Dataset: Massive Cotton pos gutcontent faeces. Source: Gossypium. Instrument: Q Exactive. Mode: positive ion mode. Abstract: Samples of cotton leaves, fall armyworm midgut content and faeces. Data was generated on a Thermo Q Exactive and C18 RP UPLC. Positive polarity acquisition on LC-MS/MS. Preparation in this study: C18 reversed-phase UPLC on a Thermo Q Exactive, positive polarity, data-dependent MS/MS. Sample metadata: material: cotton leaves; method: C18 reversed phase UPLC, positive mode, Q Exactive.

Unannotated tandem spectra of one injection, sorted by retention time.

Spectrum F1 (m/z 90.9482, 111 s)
over 50%: 56.9655. 20 to 50%: 79.0186. 5 to 20%: 70.0133. up to 5%: 61.0080	72.9377	73.0474.

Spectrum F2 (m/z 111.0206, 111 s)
over 50%: 88.0049. 5 to 20%: 56.9654	78.9995	97.0102. up to 5%: 70.0134	79.0185	83.0496	83.0610	106.0045.

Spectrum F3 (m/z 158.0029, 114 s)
over 50%: 106.9924	125.0029. 20 to 50%: 111.9688. 5 to 20%: 70.9426	78.9977	95.9738	97.0081	129.9792	139.9634. up to 5%: 54.9477	88.9529	158.0028.

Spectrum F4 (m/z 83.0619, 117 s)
over 50%: 56.0502	63.0233	72.0286	75.3485. 20 to 50%: 50.4089.

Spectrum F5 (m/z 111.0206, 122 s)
over 50%: 88.0048. 20 to 50%: 97.0101. 5 to 20%: 56.9655	78.9996	79.0184. up to 5%: 60.0450	63.9771	69.0704	69.9837	70.0132	83.0609	106.0044.

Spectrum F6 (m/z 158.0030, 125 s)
over 50%: 106.9924	125.0028. 20 to 50%: 111.9688. 5 to 20%: 70.9424	78.9976	95.9740	97.0081	129.9790	139.9634. up to 5%: 54.9477	88.9530	158.0033.

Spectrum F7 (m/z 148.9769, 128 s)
over 50%: 84.9603	121.0286. 20 to 50%: 68.9935	100.9827	137.1651.

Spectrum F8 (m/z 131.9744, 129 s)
over 50%: 122.0195. 20 to 50%: 99.0038. 5 to 20%: 80.9934	90.9037	104.0092. up to 5%: 72.9378	97.0080.

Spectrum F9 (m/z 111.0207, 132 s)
over 50%: 88.0049. 5 to 20%: 56.9656	78.9995	97.0101. up to 5%: 60.0452	69.0454	79.0185	83.0609	86.9318	106.0047.

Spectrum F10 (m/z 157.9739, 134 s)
over 50%: 106.9924	125.0028. 20 to 50%: 111.9688. 5 to 20%: 70.9424	78.9977	95.9740	97.0082	129.9792	139.9634. up to 5%: 54.9476	63.0028	88.9529	116.9765	157.9739.

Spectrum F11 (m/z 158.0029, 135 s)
over 50%: 106.9924	125.0028. 20 to 50%: 111.9688. 5 to 20%: 70.9425	78.9977	95.9740	97.0082	129.9793	139.9633. up to 5%: 54.9476	88.9530	116.9764	158.0031.

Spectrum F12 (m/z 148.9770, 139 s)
over 50%: 84.9602	121.0286. 20 to 50%: 69.0068	101.9783	121.0399.

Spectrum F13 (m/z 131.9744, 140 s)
over 50%: 122.0196. 20 to 50%: 99.0038. 5 to 20%: 80.9934	90.9038	104.0091. up to 5%: 78.9979	97.0083	106.1154	126.9984.

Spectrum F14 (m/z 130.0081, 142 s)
over 50%: 97.0082. 20 to 50%: 78.9977	120.0240. 5 to 20%: 102.0135	130.0084. up to 5%: 60.9874	68.9528	88.9530	102.0221	107.0013.

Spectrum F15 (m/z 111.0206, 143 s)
over 50%: 88.0049. 5 to 20%: 78.9996	79.0184	97.0102. up to 5%: 55.0549	56.9655	69.0453	69.9836	70.0131	83.0497	83.0609	106.0044.

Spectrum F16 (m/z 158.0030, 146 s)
over 50%: 106.9924	125.0028. 20 to 50%: 111.9687. 5 to 20%: 70.9425	78.9976	95.9738	97.0081	129.9791	139.9634. up to 5%: 54.9476	88.9529	158.0030.

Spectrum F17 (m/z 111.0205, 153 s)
over 50%: 88.0048. 5 to 20%: 56.9655	78.9996	79.0185	97.0101. up to 5%: 69.0454	70.0133	70.0300	82.9417	83.0610	93.0704	103.0549.

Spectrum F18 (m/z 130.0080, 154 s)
over 50%: 97.0081. 20 to 50%: 78.9977	120.0239. 5 to 20%: 70.9804	84.0119	88.9531	88.9908	102.0224	107.0013	112.0067	120.0326	130.0084. up to 5%: 60.9871	68.0258	68.9528.

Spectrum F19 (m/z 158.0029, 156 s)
over 50%: 106.9924	111.9688	125.0028. 20 to 50%: 129.9792. 5 to 20%: 54.9476	70.9425	78.9977	88.9529	95.9740	97.0082	130.0169	139.9633	158.0032. up to 5%: 67.0011	70.0217	72.9579	84.0121	92.8999	102.0223	102.0917	112.0066	118.0353	131.1626	148.9604	149.9875	156.0528.

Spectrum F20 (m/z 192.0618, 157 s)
over 50%: 128.0195. 20 to 50%: 110.0092. 5 to 20%: 82.0144	100.0247	146.0302	169.0344. up to 5%: 50.0379	52.0221	59.9030	97.0559	102.0225	133.1295	168.9403	177.0112.

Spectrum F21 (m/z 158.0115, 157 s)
over 50%: 106.9924	111.9688	125.0028. 20 to 50%: 129.9792	130.0170. 5 to 20%: 54.9476	70.9425	78.9976	88.9529	95.9741	97.0081	102.0223	112.0066	139.9633. up to 5%: 84.0121	100.0251	102.0916	116.9476	135.0306	136.0214.

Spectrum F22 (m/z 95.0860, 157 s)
over 50%: 72.0286. 20 to 50%: 63.0233. 5 to 20%: 71.0298	95.0860. up to 5%: 62.0245	67.0549	81.0339.

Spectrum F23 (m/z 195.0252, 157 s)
over 50%: 100.0249. 20 to 50%: 82.0145	109.9592	118.0353	176.9719	176.9807. 5 to 20%: 84.9603	86.9932	105.0037	123.0406	128.9510	138.0664	149.0122	153.9484	171.9590	172.0094	176.9333	177.0902. up to 5%: 57.0705	146.0652	153.1027.

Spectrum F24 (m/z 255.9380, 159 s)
over 50%: 232.9227. 20 to 50%: 176.9327	194.9435	204.9272	250.9332. 5 to 20%: 84.9603	158.9220	158.9282	186.9233	209.9559	214.9176	222.9390	237.9085. up to 5%: 65.8824	73.0828	80.9012	140.9123	213.9220	219.8977	237.2181	237.9724.

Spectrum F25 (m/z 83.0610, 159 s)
over 50%: 71.0298. 20 to 50%: 62.0245	72.0286. 5 to 20%: 63.0233. up to 5%: 60.0222	80.0349	83.0609.

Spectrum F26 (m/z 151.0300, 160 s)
over 50%: 129.0202. 20 to 50%: 83.0152	101.0255	111.0096. 5 to 20%: 68.9828	69.9836	82.0144	86.9933	87.9941	100.0248	106.0045	110.0090	128.0196	147.0307. up to 5%: 83.0177	105.0038	107.9603	119.0359	133.9989.

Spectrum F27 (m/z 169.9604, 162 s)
over 50%: 129.0203. 20 to 50%: 107.9603	111.0096	128.0196	147.0307. 5 to 20%: 83.0152	101.0255	110.0092	151.9499. up to 5%: 69.9837	82.0145	86.9932	87.9940	100.0249	106.0044	119.0358	146.0299	169.9604.

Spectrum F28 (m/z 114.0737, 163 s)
over 50%: 72.9378. 20 to 50%: 73.0474	90.9482	91.0579. 5 to 20%: 79.0547	108.9585. up to 5%: 67.9937	71.0298	72.0812	96.0813	97.0764	112.1124.

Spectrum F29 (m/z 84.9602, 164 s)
over 50%: 84.9603. 20 to 50%: 56.9655. 5 to 20%: 71.0298	71.9526. up to 5%: 57.0341	61.9568.

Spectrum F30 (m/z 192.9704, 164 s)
over 50%: 109.9591. 20 to 50%: 153.9487	171.9591. 5 to 20%: 82.0144	84.9602	100.0248. up to 5%: 118.0352	131.0017	149.0123	172.0093	176.9332	176.9720	176.9809.
